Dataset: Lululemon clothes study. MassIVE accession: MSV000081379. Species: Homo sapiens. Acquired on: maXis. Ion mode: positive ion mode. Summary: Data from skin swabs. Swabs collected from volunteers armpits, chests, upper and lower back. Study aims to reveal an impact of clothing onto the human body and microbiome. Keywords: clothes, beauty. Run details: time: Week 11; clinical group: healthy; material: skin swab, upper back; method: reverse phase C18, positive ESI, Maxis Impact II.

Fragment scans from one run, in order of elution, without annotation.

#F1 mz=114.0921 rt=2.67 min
(114.4072;28);
(114.0906;1000);
(113.5249;31);
(113.0973;212);
(112.6989;48)

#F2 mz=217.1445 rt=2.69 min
(217.1421;1000);
(209.0370;224);
(203.0570;256);
(201.1686;136);
(201.1132;200);
(199.1382;472);
(199.0944;464);
(196.0843;232);
(191.1135;176);
(187.0593;240);
(186.9667;160);
(183.1103;200);
(178.1471;160);
(159.1085;168);
(158.9754;168);
(155.1122;248);
(151.0346;232);
(147.0788;88);
(140.0946;176);
(139.1111;264);
(130.1218;248);
(125.0986;248);
(119.0983;48);
(107.0860;184);
(101.0368;168);
(97.1044;168);
(97.0612;160);
(91.0516;208);
(83.0510;216)

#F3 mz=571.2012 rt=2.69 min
(569.1948;96);
(555.1854;90);
(543.2612;114);
(477.2448;87);
(441.7346;96);
(394.1526;120);
(391.1180;111);
(343.1055;132);
(337.1039;171);
(325.1630;150);
(325.0987;105);
(323.1549;90);
(319.1145;117);
(309.1448;93);
(299.1496;87);
(274.9959;93);
(272.0763;99);
(267.1579;141);
(266.0281;90);
(261.1589;102);
(259.0520;87);
(253.1087;90);
(251.1292;111);
(249.1481;159);
(235.0966;93);
(230.1367;87);
(227.1286;102);
(223.0800;96);
(219.0178;102);
(210.9908;87);
(200.0657;87);
(186.0692;87);
(181.0521;1000);
(177.0944;102);
(150.8559;96);
(143.1065;84)

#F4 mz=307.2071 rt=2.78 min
(307.2093;812);
(302.1966;352);
(284.1787;164);
(276.1424;218);
(276.1060;176);
(275.0943;236);
(273.1161;164);
(272.1493;182);
(245.0778;182);
(243.0928;176);
(235.0686;200);
(232.1435;230);
(231.1403;297);
(231.0585;200);
(230.1385;273);
(216.1326;164);
(206.1500;260);
(204.1106;170);
(202.1466;158);
(202.1070;1000);
(195.0855;170);
(193.1407;218);
(181.0465;206);
(169.0582;176);
(163.0967;176);
(162.0759;182);
(149.0972;188);
(145.0510;455);
(139.0472;212);
(123.1171;479);
(121.0642;158);
(121.0423;200);
(103.0910;279);
(102.0918;861);
(99.0428;224);
(95.0895;236)

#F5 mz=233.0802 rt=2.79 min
(233.0786;1000);
(231.1312;215);
(217.1453;177);
(217.1106;362);
(216.1180;192);
(215.1281;146);
(214.1784;208);
(197.1520;200);
(197.1242;238);
(189.1483;123);
(173.0824;238);
(169.1178;208);
(159.0001;138);
(155.1193;192);
(143.1276;238);
(139.0520;161);
(90.9184;185)

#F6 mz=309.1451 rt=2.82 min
(309.1442;1000);
(307.2597;49);
(305.6769;53);
(302.1982;62);
(293.1467;96);
(291.1978;51);
(291.1683;76);
(290.1791;71);
(278.1216;49);
(275.1605;62);
(269.0765;53);
(264.0596;73);
(258.0716;84);
(249.1192;53);
(245.0685;64);
(234.0865;58);
(221.8825;87);
(211.1756;69);
(202.1070;58);
(199.1284;53);
(199.0132;64);
(194.1160;80);
(181.0799;62);
(175.0741;60);
(174.1058;56);
(160.0793;53);
(145.0496;91);
(139.0544;129);
(135.0862;51);
(129.0561;53);
(127.1133;53);
(126.1027;56);
(123.0399;60);
(117.0768;60);
(116.0791;60);
(97.0296;60)

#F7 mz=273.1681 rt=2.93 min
(273.1677;1000);
(270.9126;73);
(257.1304;140);
(256.1528;152);
(255.2038;134);
(255.1619;165);
(255.1496;171);
(247.0807;134);
(239.1300;183);
(237.1543;189);
(232.1651;85);
(230.0520;171);
(229.1799;104);
(229.1045;201);
(228.1740;207);
(221.1210;110);
(215.1358;183);
(201.0413;98);
(167.1092;110);
(148.0706;189);
(141.0957;165);
(127.0663;183);
(111.0813;213);
(107.0921;189);
(106.0539;140);
(101.0568;73);
(95.0877;201);
(85.0409;159)

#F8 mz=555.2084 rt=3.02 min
(552.3262;177);
(552.1998;183);
(519.1877;215);
(501.2046;161);
(448.1149;151);
(417.1866;177);
(405.1924;328);
(343.1374;188);
(343.1021;812);
(341.1262;177);
(324.1332;156);
(323.1050;172);
(319.0833;161);
(295.1599;194);
(293.1339;167);
(292.1266;204);
(291.1186;253);
(286.1161;140);
(285.1296;237);
(281.1825;199);
(267.1555;145);
(266.1091;140);
(259.1009;188);
(251.1258;161);
(248.1335;167);
(247.0274;145);
(241.0741;151);
(237.1136;237);
(219.0559;199);
(193.0875;188);
(192.0877;231);
(182.0476;167);
(181.0502;1000);
(179.0785;145);
(123.0489;172);
(109.0256;140)

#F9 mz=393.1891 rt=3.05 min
(391.1913;565);
(377.2059;544);
(375.1819;696);
(375.1394;457);
(374.1758;500);
(373.1518;457);
(359.2728;631);
(347.1431;761);
(333.1612;500);
(332.2059;739);
(330.1727;783);
(305.0987;1000);
(303.0776;457);
(293.1409;848);
(279.0518;544);
(264.1465;457);
(257.0675;500);
(253.1425;478);
(250.0878;457);
(248.1046;674);
(242.1246;587);
(242.0596;718);
(239.0943;826);
(237.0632;500);
(231.1339;674);
(218.0807;500);
(217.1318;652);
(217.1113;587);
(211.1694;609);
(209.0806;652);
(183.0977;457);
(177.1113;609);
(175.1107;674);
(159.1079;522);
(124.0424;478);
(114.0857;522)

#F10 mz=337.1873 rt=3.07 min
(337.1842;1000);
(335.2361;137);
(335.1449;177);
(319.2018;216);
(319.1664;170);
(318.1508;163);
(310.0859;144);
(299.1964;183);
(291.1630;177);
(283.1785;144);
(278.1508;183);
(277.1752;190);
(273.0825;177);
(246.9639;190);
(239.1741;150);
(237.0231;157);
(224.9777;190);
(223.1385;222);
(223.1028;137);
(210.0652;150);
(199.0829;203);
(192.0350;261);
(174.0318;190);
(164.0821;137);
(162.0603;170);
(159.0776;196);
(157.1444;183);
(156.1375;144);
(147.0419;157);
(139.1132;222);
(136.0412;137);
(127.0389;183);
(125.0980;288);
(123.0815;144);
(121.0989;170);
(99.0445;183)

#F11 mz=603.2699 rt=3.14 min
(567.3480;540);
(548.0617;640);
(523.4485;680);
(511.2774;520);
(485.2480;620);
(484.2615;640);
(442.1992;580);
(441.1435;660);
(439.0992;600);
(405.1682;540);
(352.2089;580);
(349.1918;620);
(341.1962;600);
(333.6606;520);
(321.1287;680);
(307.1532;1000);
(305.8133;520);
(290.1389;600);
(287.1115;520);
(278.1022;600);
(273.0278;680);
(268.1044;540);
(267.1140;600);
(255.1023;800);
(248.1023;520);
(235.0935;520);
(212.1030;580);
(209.1147;580);
(206.0904;520);
(205.0881;560);
(185.0870;640);
(185.0545;660);
(183.1008;500);
(181.0293;640);
(175.1456;620);
(167.0700;560)

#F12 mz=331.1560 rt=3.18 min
(329.1572;1000);
(314.1435;244);
(313.2158;191);
(313.1573;244);
(313.0995;235);
(312.1348;356);
(303.1684;226);
(299.0665;217);
(295.2730;252);
(295.1635;313);
(293.1347;191);
(287.1173;217);
(281.1188;304);
(277.1815;348);
(269.1113;209);
(255.1098;330);
(253.0670;200);
(243.1302;235);
(240.1059;270);
(223.0678;209);
(217.1558;226);
(195.1413;217);
(193.1822;244);
(193.0991;235);
(189.0909;244);
(171.1102;235);
(164.1183;235);
(152.0763;226);
(149.0622;487);
(142.0932;226);
(137.0865;209);
(137.0632;400);
(121.1037;278);
(107.0694;304);
(91.0533;270);
(87.0395;252)

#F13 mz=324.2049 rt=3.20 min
(322.1222;492);
(308.1888;428);
(307.2247;333);
(307.1649;508);
(307.0781;365);
(305.2209;460);
(291.1364;444);
(289.1724;333);
(287.1980;381);
(276.1423;317);
(270.1490;333);
(265.1382;317);
(263.1348;524);
(262.2181;698);
(237.1218;492);
(235.1266;333);
(229.1162;683);
(219.1381;333);
(214.1143;460);
(212.0967;603);
(212.0764;365);
(211.1176;349);
(211.0892;508);
(204.1419;349);
(194.1104;349);
(177.1089;444);
(175.1268;397);
(173.1191;381);
(173.0850;524);
(153.0945;444);
(152.0638;413);
(137.0957;428);
(113.0604;1000);
(111.0455;476);
(110.0613;444);
(99.0785;460)

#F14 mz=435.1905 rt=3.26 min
(435.1879;652);
(429.8939;305);
(418.1822;203);
(417.2297;203);
(377.1758;229);
(324.1509;263);
(309.1618;229);
(279.8015;220);
(278.1450;212);
(266.0732;280);
(263.0982;339);
(262.1474;220);
(261.1102;203);
(257.0490;212);
(240.1553;322);
(235.1176;280);
(234.0805;407);
(233.0795;280);
(226.1154;220);
(225.1452;313);
(225.1128;229);
(224.0981;237);
(212.1066;237);
(211.0657;203);
(202.1241;220);
(202.0589;254);
(191.1044;297);
(181.0492;220);
(181.0237;203);
(167.0679;1000);
(139.0521;415);
(139.0263;246);
(133.0664;203);
(132.1032;263);
(109.0650;229);
(107.0096;220)

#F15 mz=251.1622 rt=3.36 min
(251.1646;1000);
(241.1077;85);
(236.1457;82);
(235.1504;85);
(233.1519;85);
(233.1196;51);
(226.0469;89);
(223.0954;66);
(211.1041;85);
(210.1590;66);
(206.1595;85);
(195.1059;63);
(186.0126;82);
(179.0791;89);
(164.1419;57);
(161.1198;92);
(160.0522;76);
(151.1010;92);
(133.0852;85);
(124.9942;57);
(121.0604;85)

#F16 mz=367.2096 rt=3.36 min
(367.2103;1000);
(365.1950;389);
(365.1383;125);
(351.2239;116);
(349.2090;86);
(349.1869;135);
(330.1893;102);
(309.1685;429);
(293.1418;89);
(281.1278;86);
(276.1271;112);
(268.1638;86);
(267.1561;112);
(266.2919;86);
(265.1410;89);
(258.1303;142);
(251.1263;346);
(249.1581;86);
(247.0094;89);
(245.1195;96);
(240.9840;86);
(233.1196;89);
(207.0641;116);
(202.0824;116);
(199.0168;89);
(193.1442;106);
(185.0848;86);
(184.1108;112);
(181.0874;142);
(150.0551;86);
(137.1053;109);
(123.0413;125);
(113.0613;83);
(110.0953;119);
(101.0431;96);
(83.0476;96)

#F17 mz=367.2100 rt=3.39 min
(367.2098;1000);
(365.2002;407);
(365.1377;206);
(365.0926;147);
(351.1674;127);
(350.1991;157);
(349.1995;270);
(347.1671;162);
(333.2064;152);
(332.1566;127);
(330.1852;142);
(312.1074;132);
(309.1752;402);
(294.1422;123);
(293.1369;132);
(292.1577;147);
(291.1596;270);
(265.1423;250);
(264.1931;123);
(264.1542;147);
(262.2351;137);
(252.1158;177);
(252.1090;132);
(252.0986;162);
(251.2178;123);
(251.1673;127);
(251.1262;495);
(194.0819;137);
(184.0987;142);
(183.0959;147);
(169.1054;152);
(165.0845;157);
(153.0852;152);
(149.0563;123);
(123.0402;123);
(121.1062;152)

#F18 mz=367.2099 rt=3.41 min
(367.2093;1000);
(365.2517;139);
(365.1946;342);
(365.1621;190);
(365.1371;194);
(365.0500;105);
(361.1149;135);
(336.1572;110);
(331.2751;139);
(312.1177;110);
(307.1906;93);
(305.1556;118);
(304.1545;97);
(294.1147;93);
(279.1308;131);
(266.1531;139);
(255.0641;105);
(251.1263;308);
(251.0670;93);
(233.1191;131);
(224.1372;110);
(223.1336;105);
(221.1151;114);
(207.0923;101);
(199.0558;101);
(193.1312;139);
(183.1001;135);
(173.0986;89);
(167.0708;118);
(165.0895;89);
(161.1801;118);
(139.0735;101);
(135.0842;122);
(129.0722;97);
(125.0964;89);
(123.0446;152)

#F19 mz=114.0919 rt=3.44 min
(114.0912;1000);
(96.0827;135)

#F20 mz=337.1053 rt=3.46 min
(337.1079;1000);
(335.1879;153);
(335.1453;142);
(335.0979;104);
(323.1077;142);
(321.2168;164);
(321.1847;137);
(320.1986;98);
(319.7159;246);
(302.1734;153);
(294.2194;87);
(290.2024;158);
(285.9672;109);
(281.1416;131);
(278.1677;153);
(267.1164;93);
(265.1087;109);
(246.1386;115);
(239.1436;120);
(234.1562;93);
(233.1152;137);
(225.1064;169);
(223.0911;104);
(222.1017;142);
(221.1263;87);
(218.1102;169);
(201.0859;186);
(197.1266;126);
(176.0660;120);
(168.1375;109);
(163.0583;142);
(157.0248;142);
(123.1148;148);
(113.0945;148);
(109.0627;153);
(89.0594;137)

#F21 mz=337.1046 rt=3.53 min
(337.1073;1000);
(335.1871;197);
(335.1417;387);
(334.4093;150);
(325.1766;156);
(322.2028;214);
(321.2053;162);
(321.1277;162);
(320.2361;133);
(319.1786;162);
(304.1882;173);
(299.1211;208);
(281.6963;156);
(279.1751;202);
(247.1082;173);
(243.1391;156);
(236.1749;191);
(227.1158;208);
(226.1085;145);
(225.1483;139);
(221.0909;150);
(219.1409;225);
(211.1492;220);
(209.1573;127);
(209.1227;139);
(207.1088;162);
(202.0643;150);
(191.0234;139);
(169.0892;168);
(169.0348;145);
(165.0889;145);
(151.0928;133);
(151.0634;150);
(127.0772;162);
(121.0662;139);
(115.1090;133)

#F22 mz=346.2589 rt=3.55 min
(346.2564;1000);
(330.2484;148);
(329.2069;209);
(327.2154;157);
(317.1285;143);
(311.2121;271);
(311.1740;138);
(309.2142;171);
(302.2399;162);
(285.0684;133);
(271.1508;133);
(259.1160;181);
(256.1389;186);
(245.1385;176);
(235.1352;124);
(233.0815;143);
(227.0164;133);
(226.1231;148);
(225.0852;119);
(212.1572;124);
(211.1668;119);
(211.0824;138);
(207.1027;129);
(201.1196;138);
(193.1219;124);
(186.0737;176);
(168.1398;124);
(165.0989;148);
(163.0759;152);
(157.0970;148);
(155.1065;219);
(123.0484;190);
(122.0959;124);
(113.0965;124);
(111.0788;124);
(93.0650;133)

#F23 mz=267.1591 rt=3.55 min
(267.1556;1000);
(265.0944;328);
(265.0695;115);
(251.1671;130);
(250.1789;167);
(249.1478;224);
(249.1131;182);
(247.0859;161);
(231.1383;120);
(229.1397;115);
(229.0748;125);
(221.1586;109);
(219.0904;120);
(213.1125;120);
(209.1224;115);
(203.1383;109);
(189.1232;104);
(185.1268;146);
(183.0995;266);
(175.0684;156);
(167.1034;135);
(154.0937;125);
(151.0730;130);
(150.1296;167);
(139.1151;161);
(133.1049;125);
(131.0839;135);
(123.0758;125);
(123.0417;104);
(121.1011;167);
(119.0846;109);
(115.0768;141);
(109.0667;125);
(103.0662;141);
(99.0465;156);
(95.0330;172)

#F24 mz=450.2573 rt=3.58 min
(450.2610;1000);
(441.7110;531);
(432.2447;422);
(431.2205;422);
(413.2915;422);
(397.2480;469);
(396.2722;438);
(389.1961;453);
(381.1605;484);
(355.1506;438);
(318.1787;500);
(309.1639;453);
(303.6700;484);
(297.0745;453);
(289.1239;531);
(267.1158;469);
(253.1134;422);
(249.1461;422);
(247.0821;672);
(245.1331;469);
(239.1726;594);
(233.0789;453);
(201.0939;562);
(191.0697;547);
(189.1311;453);
(184.1389;453);
(175.1051;625);
(173.1237;453);
(165.0373;578);
(161.0552;484);
(157.0768;484);
(155.1036;453);
(143.1033;453);
(139.0759;422);
(138.0646;562);
(133.1025;453)

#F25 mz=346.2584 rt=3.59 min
(346.2599;1000);
(344.2772;96);
(328.1458;155);
(327.2194;112);
(313.1587;112);
(311.2227;96);
(310.1704;120);
(309.2101;163);
(309.1751;135);
(302.2149;139);
(299.1071;108);
(291.1991;124);
(276.2069;199);
(258.1831;147);
(257.1736;410);
(252.0822;116);
(251.2039;108);
(235.1263;116);
(233.0817;116);
(231.1763;104);
(217.1035;135);
(203.0987;131);
(201.1254;108);
(198.2438;124);
(179.1126;92);
(174.0923;124);
(173.1084;127);
(165.0863;183);
(160.1344;112);
(160.1168;112);
(157.0847;116);
(125.0937;131);
(123.0463;120);
(113.0934;131);
(113.0564;127);
(97.1040;131)

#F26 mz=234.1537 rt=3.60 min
(217.1086;1000);
(215.1001;909);
(179.0406;636);
(175.1054;757);
(173.0848;757);
(166.0831;303);
(162.0605;879);
(125.0981;788)

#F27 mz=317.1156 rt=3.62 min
(317.1127;1000);
(315.1870;344);
(310.0622;256);
(299.1425;256);
(293.0425;216);
(291.0303;192);
(284.1888;264);
(283.1022;200);
(281.1821;264);
(260.0781;232);
(258.1131;264);
(252.9940;216);
(251.0339;216);
(237.1464;200);
(236.1293;208);
(233.0395;192);
(221.0437;272);
(214.0065;224);
(212.2012;240);
(207.0173;192);
(205.1334;280);
(201.0834;232);
(196.1439;296);
(195.0966;200);
(189.1222;248);
(185.0414;288);
(176.0355;304);
(150.0656;528);
(149.0606;440);
(128.9837;304);
(108.0534;200);
(107.0652;416);
(107.0514;416);
(105.0675;200);
(99.0805;192);
(95.0526;192)

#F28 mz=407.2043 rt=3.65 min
(407.2026;1000);
(405.2819;148);
(405.1850;236);
(391.2671;154);
(389.2697;143);
(386.6757;143);
(385.1030;159);
(371.2662;187);
(371.1817;143);
(363.2100;148);
(353.0910;192);
(349.1541;181);
(296.1292;148);
(293.1859;159);
(289.1455;148);
(274.1704;143);
(262.1603;187);
(252.1377;198);
(251.1243;330);
(247.0961;192);
(246.1454;165);
(245.1403;280);
(227.1245;143);
(225.0590;165);
(207.0633;154);
(198.1517;148);
(165.0661;143);
(153.0479;143);
(147.0738;192);
(144.0799;198);
(143.1133;148);
(141.0932;181);
(119.0872;148);
(118.0853;192);
(108.0814;220);
(83.0527;192)

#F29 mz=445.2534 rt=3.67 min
(445.2507;1000);
(443.2995;389);
(429.0140;257);
(428.2458;257);
(411.2719;301);
(402.2518;841);
(385.2293;248);
(378.1813;274);
(344.2292;257);
(317.1218;301);
(305.1440;248);
(297.1198;319);
(277.1722;239);
(259.1729;257);
(249.1112;265);
(241.1496;336);
(234.0862;283);
(233.1213;248);
(227.0977;274);
(213.0489;239);
(209.0938;319);
(191.1252;283);
(189.1179;248);
(181.0876;257);
(179.1473;248);
(179.1100;248);
(175.1081;239);
(161.1011;363);
(158.1172;239);
(143.1084;292);
(135.1022;327);
(135.0467;319);
(123.0772;522);
(123.0386;319);
(99.0551;310);
(95.0836;248)

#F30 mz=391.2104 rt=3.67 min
(391.2088;1000);
(389.2142;158);
(375.2107;133);
(374.1977;158);
(373.1902;187);
(373.1211;138);
(371.1531;232);
(355.1942;177);
(333.1666;138);
(333.0813;133);
(317.0899;163);
(311.1322;128);
(309.1892;158);
(301.1047;128);
(300.0943;138);
(282.0807;133);
(278.1278;133);
(249.0906;133);
(245.1531;158);
(229.1400;128);
(227.1307;153);
(226.9597;148);
(189.1153;148);
(187.0750;143);
(186.0794;153);
(179.0007;143);
(175.0818;143);
(169.1254;133);
(167.0665;167);
(153.0845;167);
(137.1002;227);
(125.0982;163);
(102.0600;158);
(99.0427;182);
(93.0670;153);
(81.0233;187)

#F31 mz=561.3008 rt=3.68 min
(561.3054;695);
(559.3193;324);
(553.1440;192);
(532.1211;245);
(512.3224;219);
(503.2517;271);
(502.1399;238);
(475.2786;252);
(433.1570;232);
(432.7551;179);
(377.2679;199);
(368.1333;172);
(356.2106;172);
(340.9193;185);
(337.6692;205);
(337.2041;292);
(337.1070;1000);
(336.1961;179);
(335.1825;742);
(335.1104;179);
(329.1026;199);
(315.2097;185);
(291.0919;219);
(281.0982;179);
(251.1251;185);
(249.1066;265);
(227.1247;185);
(213.0489;205);
(171.1124;179);
(164.0899;179);
(161.0910;172);
(157.1122;179);
(152.1128;252);
(139.0495;219);
(133.0499;232);
(131.0795;238)

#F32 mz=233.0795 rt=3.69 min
(233.0800;1000);
(217.1038;151);
(216.1264;173);
(205.0930;179);
(160.0713;156);
(157.0047;129);
(155.0966;151);
(151.0633;101);
(145.0661;162);
(143.0701;95)

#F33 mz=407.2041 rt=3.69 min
(407.2054;1000);
(405.2597;310);
(405.1345;230);
(390.2401;283);
(381.1028;230);
(373.1901;248);
(371.2052;230);
(333.1756;221);
(331.1068;230);
(314.0473;230);
(294.1406;257);
(293.1339;212);
(287.1401;327);
(271.2264;212);
(265.1361;212);
(251.1533;416);
(251.1234;991);
(249.1470;248);
(243.1389;257);
(240.0929;212);
(234.0951;265);
(232.9478;230);
(220.1411;221);
(211.1780;265);
(211.1346;257);
(205.0331;265);
(171.0758;212);
(167.1369;274);
(167.0674;230);
(159.0977;248);
(159.0601;230);
(145.0612;301);
(139.1057;248);
(118.0568;248);
(101.0584;239);
(78.8759;274)

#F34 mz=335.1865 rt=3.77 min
(335.1858;1000);
(333.1972;84);
(326.7303;90);
(318.1729;120);
(317.1774;151);
(315.1183;163);
(309.2282;126);
(307.1237;151);
(307.0678;163);
(304.2094;120);
(301.1847;96);
(292.1875;151);
(291.2114;211);
(290.1554;175);
(275.2068;205);
(258.0844;157);
(245.1060;151);
(243.0774;169);
(235.1481;187);
(233.1551;205);
(222.0783;96);
(203.0424;114);
(195.1050;126);
(193.1101;102);
(192.1013;181);
(179.0090;169);
(177.0878;163);
(176.0690;181);
(173.1009;259);
(169.0842;126);
(166.1322;181);
(161.0963;157);
(159.0806;157);
(149.0559;205);
(107.0817;78);
(106.0394;151)

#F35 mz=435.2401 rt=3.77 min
(433.2420;746);
(424.3171;491);
(419.1722;610);
(416.2499;441);
(389.2173;559);
(384.1148;491);
(381.2281;695);
(377.1679;474);
(345.0691;509);
(337.1028;424);
(320.1617;559);
(307.1551;509);
(263.1479;441);
(253.1177;559);
(245.1388;1000);
(245.1153;474);
(235.0962;424);
(233.0791;525);
(231.0889;644);
(226.1058;542);
(225.1068;491);
(220.0471;424);
(217.0893;644);
(205.0849;814);
(203.0622;576);
(193.1018;458);
(181.1228;593);
(178.0936;491);
(177.0904;542);
(167.0755;559);
(162.0633;424);
(153.1291;509);
(153.0503;441);
(151.1101;424);
(151.0294;509);
(107.0508;491)

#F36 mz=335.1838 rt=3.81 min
(335.1839;1000);
(333.1840;127);
(333.1566;132);
(332.9586;66);
(327.2852;160);
(319.1936;193);
(318.3047;90);
(318.1910;137);
(316.1906;127);
(315.1999;90);
(304.1541;99);
(303.1755;90);
(301.2161;109);
(297.1961;76);
(274.1937;80);
(257.0300;99);
(253.1718;90);
(248.1053;156);
(235.1330;80);
(222.0726;61);
(215.1620;94);
(215.1066;137);
(208.1452;118);
(200.1500;137);
(194.1384;52);
(181.0721;165);
(180.1434;151);
(177.0906;99);
(176.0705;104);
(173.1561;165);
(157.1051;156);
(149.0561;123);
(139.1133;151);
(121.0249;132);
(108.0939;109);
(99.0449;113)

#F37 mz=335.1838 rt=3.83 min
(335.1847;1000);
(333.1682;73);
(329.6931;73);
(321.1040;98);
(319.2902;55);
(318.2057;67);
(314.1018;58);
(301.1855;52);
(299.1429;61);
(277.1833;104);
(272.1403;104);
(271.2015;64);
(261.1044;91);
(249.2174;61);
(245.1284;85);
(224.1254;34);
(221.0740;88);
(219.1830;113);
(218.1170;55);
(215.1361;91);
(207.1755;52);
(199.1149;58);
(189.0831;46);
(177.1545;76);
(173.0882;76);
(171.1027;88);
(170.0727;107);
(155.0850;82);
(152.1552;34);
(149.0612;107);
(149.0441;125);
(141.0746;49);
(125.0608;113);
(124.0518;82);
(109.0694;73);
(101.0669;113)

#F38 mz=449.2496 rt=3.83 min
(449.2552;1000);
(447.2887;231);
(447.2445;397);
(434.1708;314);
(431.3495;231);
(431.2362;521);
(392.1706;281);
(368.2418;215);
(351.1225;322);
(350.0971;256);
(345.1736;264);
(337.1037;215);
(296.2018;331);
(292.1530;314);
(291.1544;223);
(288.1413;256);
(287.0707;281);
(281.1862;256);
(277.1402;289);
(271.0966;331);
(267.1729;231);
(260.1688;240);
(246.1334;264);
(245.1340;744);
(245.0785;223);
(238.0833;215);
(237.0397;248);
(235.1177;231);
(231.1591;264);
(224.1015;256);
(204.1369;264);
(194.0777;215);
(173.1144;223);
(171.0793;256);
(167.0727;281);
(162.0967;248)

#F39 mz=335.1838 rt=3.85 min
(335.1838;1000);
(333.1824;82);
(333.1607;78);
(333.0969;92);
(330.1016;126);
(316.2582;78);
(311.1473;102);
(288.1850;85);
(283.0961;96);
(277.7902;109);
(277.1507;96);
(253.1910;92);
(243.0343;82);
(241.0855;92);
(240.8103;89);
(239.1321;89);
(234.1449;143);
(223.1246;82);
(217.1239;167);
(210.1181;102);
(201.0217;123);
(195.1193;123);
(191.0900;123);
(188.1285;96);
(187.0238;123);
(184.0779;75);
(180.1302;82);
(167.0707;109);
(167.0064;82);
(160.0241;102);
(150.0620;99);
(137.0634;82);
(133.0642;82);
(124.1138;99);
(111.0772;85);
(105.0694;123)

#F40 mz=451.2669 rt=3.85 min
(451.2646;1000);
(449.2489;582);
(449.2052;609);
(443.1504;291);
(433.2282;282);
(432.3134;273);
(431.2287;518);
(406.3316;245);
(388.2246;282);
(376.6583;300);
(364.7151;400);
(354.1964;264);
(334.2393;264);
(323.1518;245);
(306.2244;354);
(291.1779;282);
(284.0854;336);
(265.1518;273);
(251.1618;327);
(248.1494;245);
(227.1272;364);
(225.1131;255);
(223.1424;309);
(191.1726;318);
(189.0857;245);
(187.0375;255);
(185.0816;236);
(183.1038;236);
(181.0841;273);
(173.1287;327);
(163.0742;264);
(162.1092;236);
(155.1097;273);
(153.0900;236);
(137.0564;273);
(105.0371;291)
